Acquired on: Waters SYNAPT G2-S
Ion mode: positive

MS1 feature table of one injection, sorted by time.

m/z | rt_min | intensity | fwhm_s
1176.955 | 5.87 | 5.7e3 | 9
1172.266 | 5.87 | 5.5e3 | 11
1045.738 | 5.87 | 5.1e3 | 10
1099.482 | 5.88 | 7.6e3 | 10
1045.795 | 5.88 | 7.2e3 | 8
1108.313 | 5.88 | 6.8e3 | 7
1108.193 | 5.88 | 6.6e3 | 11
1107.785 | 5.88 | 6.3e3 | 10
1103.251 | 5.88 | 6.1e3 | 10
1165.264 | 5.88 | 5.9e3 | 8
1047.686 | 5.88 | 5.7e3 | 9
1106.485 | 5.88 | 5.3e3 | 10
1107.021 | 5.88 | 5.2e3 | 10
991.751 | 5.88 | 5.2e3 | 9
1107.427 | 5.90 | 7.9e3 | 8
1176.579 | 5.90 | 6.6e3 | 9
1178.456 | 5.90 | 6.5e3 | 6
1109.136 | 5.90 | 6.4e3 | 7
1046.186 | 5.90 | 6.2e3 | 9
1098.602 | 5.90 | 5.9e3 | 9
1107.605 | 5.92 | 8.2e3 | 10
1176.394 | 5.92 | 7.6e3 | 10
1171.141 | 5.92 | 7.5e3 | 7
1038.234 | 5.92 | 6.4e3 | 7
1098.547 | 5.92 | 6.3e3 | 9
1109.370 | 5.92 | 5.3e3 | 7
1099.188 | 5.95 | 8.1e3 | 6
1107.898 | 5.95 | 7.1e3 | 11
1166.387 | 6.19 | 6.7e3 | 6
984.963 | 6.19 | 2.4e3 | 8
982.274 | 6.19 | 2.1e3 | 16
985.804 | 6.22 | 8.2e3 | 7
982.219 | 6.22 | 7.8e3 | 8
985.269 | 6.22 | 6.6e3 | 6
1192.267 | 6.23 | 8.1e3 | 7
982.382 | 6.23 | 7.0e3 | 6
1039.843 | 6.23 | 2.5e3 | 14
1039.733 | 6.23 | 2.2e3 | 20
1100.369 | 6.25 | 4.6e3 | 7
945.569 | 6.25 | 1.3e3 | 7
1112.446 | 6.27 | 7.5e3 | 7
202.123 | 6.27 | 6.7e3 | 4
984.694 | 6.27 | 2.5e3 | 7
935.609 | 6.27 | 1.9e3 | 7
935.561 | 6.27 | 1.4e3 | 22
985.328 | 6.28 | 7.6e3 | 3
1097.483 | 6.28 | 6.9e3 | 7
1101.893 | 6.28 | 6.4e3 | 8
1112.239 | 6.30 | 2.7e3 | 7
1169.066 | 6.32 | 2.7e3 | 5
1050.639 | 6.32 | 2.0e3 | 8
984.850 | 6.34 | 8.2e3 | 9
1169.332 | 6.34 | 2.6e3 | 7
1166.508 | 6.35 | 8.1e3 | 4
1050.405 | 6.35 | 8.0e3 | 8
1182.017 | 6.35 | 7.7e3 | 3
1039.950 | 6.35 | 7.3e3 | 6
1037.010 | 6.35 | 7.2e3 | 5
1039.230 | 6.35 | 6.2e3 | 4
1181.654 | 6.35 | 6.2e3 | 3
1039.560 | 6.35 | 5.8e3 | 11
1050.684 | 6.35 | 5.7e3 | 3
1039.784 | 6.35 | 4.7e3 | 3
1097.416 | 6.39 | 7.2e3 | 9
1050.742 | 6.39 | 6.3e3 | 7
1100.892 | 6.39 | 5.6e3 | 7
1112.079 | 6.39 | 3.4e3 | 3
1036.569 | 6.39 | 3.3e3 | 6
237.148 | 6.40 | 5.3e3 | 5
985.748 | 6.40 | 2.6e3 | 19
1112.198 | 6.40 | 1.8e3 | 11
984.635 | 6.40 | 1.5e3 | 19
995.286 | 6.40 | 1.2e3 | 4
1182.150 | 6.42 | 7.2e3 | 7
1166.761 | 6.42 | 6.2e3 | 4
1168.884 | 6.42 | 4.9e3 | 10
1097.952 | 6.42 | 2.4e3 | 7
982.328 | 6.42 | 2.0e3 | 24
1098.135 | 6.44 | 7.1e3 | 7
1101.951 | 6.44 | 6.9e3 | 7
1111.967 | 6.44 | 6.4e3 | 5
1112.256 | 6.44 | 5.5e3 | 8
936.458 | 6.44 | 3.2e3 | 8
936.610 | 6.44 | 1.9e3 | 7
984.591 | 6.44 | 1.9e3 | 15
935.714 | 6.44 | 1.7e3 | 10
985.819 | 6.44 | 1.4e3 | 12
1169.762 | 6.44 | 1.1e3 | 8
985.657 | 6.46 | 1.5e3 | 7
1036.634 | 6.48 | 3.2e3 | 15
1100.952 | 6.48 | 2.0e3 | 8
1100.362 | 6.48 | 1.9e3 | 15
1170.824 | 6.48 | 1.5e3 | 6
1102.072 | 6.48 | 1.3e3 | 16
1040.772 | 6.48 | 9.2e2 | 8
936.258 | 6.50 | 1.9e3 | 13
985.065 | 6.50 | 1.4e3 | 10
1181.956 | 6.52 | 7.6e3 | 4
1182.139 | 6.52 | 6.1e3 | 8
1169.144 | 6.52 | 5.8e3 | 5
